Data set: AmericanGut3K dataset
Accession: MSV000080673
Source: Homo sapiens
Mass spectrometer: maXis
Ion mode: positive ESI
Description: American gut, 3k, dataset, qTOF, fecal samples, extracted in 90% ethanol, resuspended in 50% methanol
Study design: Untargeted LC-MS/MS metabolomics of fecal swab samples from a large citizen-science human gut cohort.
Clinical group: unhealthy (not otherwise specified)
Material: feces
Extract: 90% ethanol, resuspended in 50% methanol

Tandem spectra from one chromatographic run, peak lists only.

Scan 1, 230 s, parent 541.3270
133.0845		9999
215.1259		6049
89.0575		5766
177.1105		4858
221.1367		3142
523.3087		2658
199.1270		2241
210.1153		1787
155.0984		1766
124.0808		1560
146.0932		1504
243.1453		1454
102.0667		1191
166.0907		1064
188.1027		1021
347.2061		936
80.0518		915
219.1228		809
259.1523		723
303.1745		716
254.1361		695
216.1281		688

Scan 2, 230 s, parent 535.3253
89.0574		9999
133.0839		8632
177.1105		5742
155.0980		2986
199.1230		2602
533.2566		2556
221.1366		2462
146.0922		1938
124.0800		1616
102.0648		1510
166.0903		1410
131.0667		1110
188.1013		1022
87.0416		993
219.1165		799
80.0545		770
144.0752		740
210.1159		687
164.1023		676
117.0879		605
243.1508		605
265.1616		582

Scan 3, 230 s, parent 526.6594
89.0572		9999
133.0837		9784
177.1095		4860
221.1357		3542
215.1247		3051
155.0991		2929
166.0905		2392
102.0635		2055
199.1273		1825
188.0971		1764
265.1609		1717
124.0780		1687
103.0351		1656
80.0524		1533
243.1498		1472
117.0885		1350
146.0958		1242
443.1364		1028
210.1164		920
87.0418		813
309.1940		813
179.1342		798

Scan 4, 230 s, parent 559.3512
215.1267		9999
541.3197		2198
523.3067		1802
557.3089		1649
133.0819		1578
216.1290		1167
557.6353		1066
542.3256		1005
89.0568		969
303.1794		918
259.1511		787
166.0872		574
124.0803		518
559.3471		492
177.1123		477
347.2091		477
555.9644		457
210.1118		442
125.0946		421
171.0990		340
80.0517		335
260.1573		330

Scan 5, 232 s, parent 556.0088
89.0570		9999
133.0837		9408
215.1263		9154
177.1101		5937
221.1341		4382
124.0795		2292
146.0943		2279
144.0753		2265
188.1004		1957
155.0970		1809
254.1396		1809
216.1275		1743
102.0660		1542
166.0866		1542
210.1160		1542
541.3141		1474
199.1253		1367
259.1491		1340
232.1278		1260
117.0874		1193
87.0412		1113
230.1489		1072

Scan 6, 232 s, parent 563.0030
133.0842		9999
177.1098		6142
89.0575		5829
221.1352		2639
124.0792		1849
155.0949		1753
80.0526		1708
199.1239		1454
188.1023		1379
166.0894		1245
265.1604		1074
102.0663		865
117.0891		738
190.1179		731
87.0427		679
144.0752		671
298.1643		597
225.7680		559
353.2165		544
243.1514		514
327.2131		485
294.8247		455

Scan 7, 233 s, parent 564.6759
133.0833		9999
89.0580		9433
177.1097		9301
155.0975		4311
199.1244		4074
221.1394		3296
124.0790		2246
102.0640		2031
80.0525		1512
87.0414		1501
243.1493		1433
146.0922		1095
144.0774		982
134.0897		925
131.0678		892
175.0916		869
164.1029		734
233.9819		711
168.1053		666
309.1875		666
277.0986		643
210.1111		632

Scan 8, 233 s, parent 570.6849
133.0848		9999
89.0574		9208
177.1102		6191
221.1370		2627
243.1555		2600
124.0784		2289
188.1009		2275
232.1302		1872
265.1624		1808
215.1266		1781
166.0858		1742
210.1141		1534
144.0731		1339
87.0410		1171
102.0658		1079
146.0920		1079
199.1228		1053
117.0891		1001
568.6776		962
393.2130		936
569.0226		910
555.3064		897

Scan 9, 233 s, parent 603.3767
215.1254		9999
603.3773		3320
585.3475		2737
133.0847		1526
567.3387		1521
216.1308		1288
259.1542		1105
303.1819		1059
197.1153		1039
601.3425		806
586.3484		542
601.6703		461
568.3381		451
347.2050		431
89.0538		385
221.1385		340
391.2283		340
115.0779		334
389.2282		314
601.1371		299
577.3144		284
265.1680		258

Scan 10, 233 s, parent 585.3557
133.0841		9999
177.1100		7201
89.0582		5717
215.1259		5063
221.1380		3332
144.0768		2209
188.1022		2082
166.0898		1975
124.0776		1749
87.0411		1466
102.0674		1388
567.3336		1329
210.1173		1261
583.6965		1241
579.6661		1075
155.0981		1056
215.1002		1036
303.1763		958
243.1530		889
265.1615		821
216.1279		762
276.1495		762

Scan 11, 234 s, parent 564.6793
89.0577		9999
177.1102		9491
133.0852		7792
221.1350		5126
124.0792		3659
102.0644		2680
243.1525		2276
87.0406		2242
80.0517		2091
155.0950		1821
199.1266		1703
168.1050		1586
134.0861		1568
265.1628		1467
144.0764		1416
166.0985		1332
131.0722		1299
164.1016		1147
111.0662		1096
146.0912		1028
261.1289		928
353.2145		877

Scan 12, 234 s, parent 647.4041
215.1258		9999
647.3990		2345
133.0833		2097
259.1507		1783
303.1759		1535
629.3775		1156
347.2043		892
89.0557		886
216.1309		721
611.3715		600
197.1140		594
177.1060		572
260.1490		402
125.0929		325
391.2281		325
198.1200		319
175.0949		308
630.3814		297
645.4263		281
116.0817		253
241.1450		248
217.1334		237

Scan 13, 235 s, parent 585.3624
133.0839		9999
89.0574		9960
166.0878		3510
146.0922		2859
188.1045		2524
177.1118		2229
144.0777		2149
232.1273		1932
80.0542		1913
578.0056		1913
243.1501		1893
221.1420		1835
124.0771		1716
210.1185		1676
102.0646		1637
199.1247		1538
87.0401		1479
301.8461		1460
292.8408		1420
168.1069		1262
273.1760		1243
134.0859		1223

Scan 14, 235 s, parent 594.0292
133.0839		9999
177.1108		8813
89.0569		7465
221.1387		6025
87.0420		3452
243.1474		3381
124.0782		2632
199.1240		2489
166.0886		2390
146.0896		2164
188.0995		1980
131.0679		1726
592.3465		1627
299.1743		1612
155.0968		1471
178.1140		1415
265.1679		1344
144.0741		1103
591.3307		1061
175.0863		1047
254.1435		976
283.1741		976

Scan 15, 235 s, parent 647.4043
215.1250		9999
647.4034		4284
629.3789		2720
133.0841		2154
216.1302		1937
259.1551		1888
611.3763		1364
303.1773		1324
197.1158		1138
177.1115		984
241.1414		976
89.0575		839
347.2040		807
435.2564		791
391.2253		662
125.0937		629
131.0676		597
189.1078		581
217.1269		557
87.0409		500
260.1648		476
644.0093		411

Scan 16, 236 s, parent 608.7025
133.0842		9999
89.0581		9838
177.1106		7817
221.1338		3244
265.1642		2920
155.0979		2507
87.0409		2168
124.0804		2109
146.0938		1843
210.1136		1681
199.1230		1534
164.1029		1372
117.0878		1357
166.0898		1343
276.1550		1194
243.1465		1150
80.0521		1003
298.1673		1003
258.1611		959
113.0576		944
111.0697		796
250.8035		796

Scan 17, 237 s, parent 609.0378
133.0841		9999
89.0577		7372
177.1140		6782
155.0966		4453
221.1328		3776
180.0983		3715
124.0775		2978
210.1126		2715
243.1513		2685
131.0699		2566
303.1596		2389
607.3284		2359
87.0413		2272
102.0644		2153
166.0865		1888
327.2057		1534
265.1653		1504
177.0917		1474
146.0914		1416
527.0884		1357
574.0288		1297
173.0752		1210

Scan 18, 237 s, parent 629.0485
133.0830		9999
221.1364		6186
89.0575		6137
177.1108		6000
265.1642		4907
215.1225		4279
124.0796		4023
188.1063		3115
199.1246		2976
155.1026		2441
144.0759		2348
87.0417		1883
90.0596		1488
315.2078		1465
435.2044		1465
563.3245		1418
210.1141		1349
166.0897		1302
197.1174		1279
622.0423		1279
623.3546		1163
178.1137		1139

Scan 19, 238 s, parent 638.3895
89.0581		9999
133.0827		7572
221.1381		5380
177.1081		4458
243.1514		4458
155.0975		4062
102.0645		4011
144.0742		2771
80.0526		2137
87.0437		2031
146.0935		1715
190.1185		1610
322.4007		1556
300.1985		1477
124.0782		1424
199.1213		1424
403.2517		1345
131.0615		1267
107.0664		1240
635.3260		1161
287.1675		1135
406.2344		1135

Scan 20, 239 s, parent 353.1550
353.1573		9999
351.1436		1688
91.0518		1247
351.2160		1247
340.7384		1117
293.1402		1091
213.1044		987
184.0760		883
302.9369		857
261.0195		831
133.0993		805
230.8602		779
320.1866		753
151.0746		727
156.0637		675
246.1588		675
299.1740		675
145.0987		649
161.1289		649
171.0007		649
294.0677		649
100.0356		623

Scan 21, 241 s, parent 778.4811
778.4863		9999
215.1236		4682
303.1781		1269
259.1538		1098
133.0834		1008
761.4627		851
483.5601		448
89.0574		441
370.2273		426
595.3340		426
216.1318		418
687.3919		381
351.3769		373
715.9874		373
177.1050		366
87.0455		359
739.0923		344
197.1141		336
302.1028		329
599.3234		299
711.2244		299
471.0742		284

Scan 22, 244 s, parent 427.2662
427.2653		9999
425.1781		8700
425.2277		2524
117.0886		2156
365.1599		1938
305.1339		1416
223.1322		1327
121.0748		1071
425.2843		1008
215.1203		854
366.1564		829
251.1769		651
233.1671		574
291.2302		561
199.1333		523
425.7186		523
133.0843		510
406.1520		485
276.1380		472
337.2401		408
186.8303		395
386.0859		395

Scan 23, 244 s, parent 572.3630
229.1400		9999
133.0830		9081
89.0576		8954
572.3710		7880
177.1107		6493
166.0858		5102
124.0799		4030
155.0981		3535
230.1449		2878
243.1458		2695
221.1376		2617
537.3151		2512
87.0401		2486
113.0591		2330
273.1672		2303
254.1395		2225
233.7911		1910
164.1042		1675
188.1052		1597
102.0653		1571
570.2916		1439
210.1185		1361

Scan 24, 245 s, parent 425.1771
425.1773		9999
117.0882		2168
365.1526		2073
215.1241		1036
305.1349		909
175.1333		788
121.0714		566
189.1136		502
199.1318		477
423.1940		458
303.1746		432
277.2133		381
423.2319		381
133.0821		350
407.2656		305
215.7467		299
163.1064		292
165.0692		286
288.1910		286
109.0996		273
135.1144		273
89.0577		267

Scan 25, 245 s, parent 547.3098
547.3045		9999
545.3617		7904
133.0839		5883
89.0579		3615
177.1096		3044
146.0925		1972
131.0724		1575
199.1279		1539
124.0786		1418
208.1353		1384
115.0732		1142
265.1609		1142
109.0996		1107
545.3008		1003
544.3292		986
523.6367		969
90.0612		900
221.1449		900
424.2666		900
380.7773		848
160.1032		779
329.1913		761

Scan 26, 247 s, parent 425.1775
425.1785		9999
365.1536		1384
105.0669		984
223.1273		984
423.1785		929
262.0003		820
273.1430		747
117.0935		710
335.2262		692
222.1042		638
422.7077		638
133.1017		619
246.1438		619
288.1962		619
388.2567		601
396.2401		583
401.1333		583
245.1144		547
387.2503		547
167.1765		528
320.1006		528
321.0761		528

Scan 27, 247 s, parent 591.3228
466.2301		9999
133.0831		9459
177.1112		7938
299.1343		7343
89.0562		5430
124.0782		3167
155.0992		2962
199.1263		2816
589.3033		2468
467.2325		2447
166.0873		2181
221.1399		2098
406.2161		1830
117.0909		1768
588.3912		1707
190.1141		1419
468.2322		1358
102.0643		1336
254.1461		1213
134.0896		1193
588.3343		1131
393.2078		1069

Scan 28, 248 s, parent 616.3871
180.1001		9999
229.1410		5898
616.3951		5356
89.0582		4831
133.0840		4458
177.1109		3745
613.3623		2359
581.3504		2116
87.0428		2059
144.0730		1854
599.3642		1854
230.1462		1610
146.0922		1592
124.0805		1535
232.1289		1535
317.1963		1349
208.1477		1329
181.1011		1180
155.0961		1086
117.0904		1011
540.0027		1011
199.1261		973

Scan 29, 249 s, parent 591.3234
466.2330		9999
591.3210		9843
133.0813		2666
299.1381		2534
467.2425		2134
89.0563		2041
177.1128		1333
199.1298		1293
589.3141		1230
406.2170		779
301.1538		759
393.2123		707
221.1364		687
347.2000		687
332.1835		666
271.1639		636
284.1174		636
155.0943		605
589.2811		574
166.0858		554
287.1305		533
300.1451		523

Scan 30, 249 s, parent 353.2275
353.2291		9999
293.1303		728
117.0663		338
233.1144		293
173.0919		286
351.1581		286
351.1801		280
244.9991		273
351.2141		260
199.0648		241
332.0777		234
318.3290		227
177.1260		215
329.1762		215
294.1448		202
121.0975		195
165.0923		195
217.0674		195
213.0506		189
270.0981		189
319.2436		189
335.2211		182
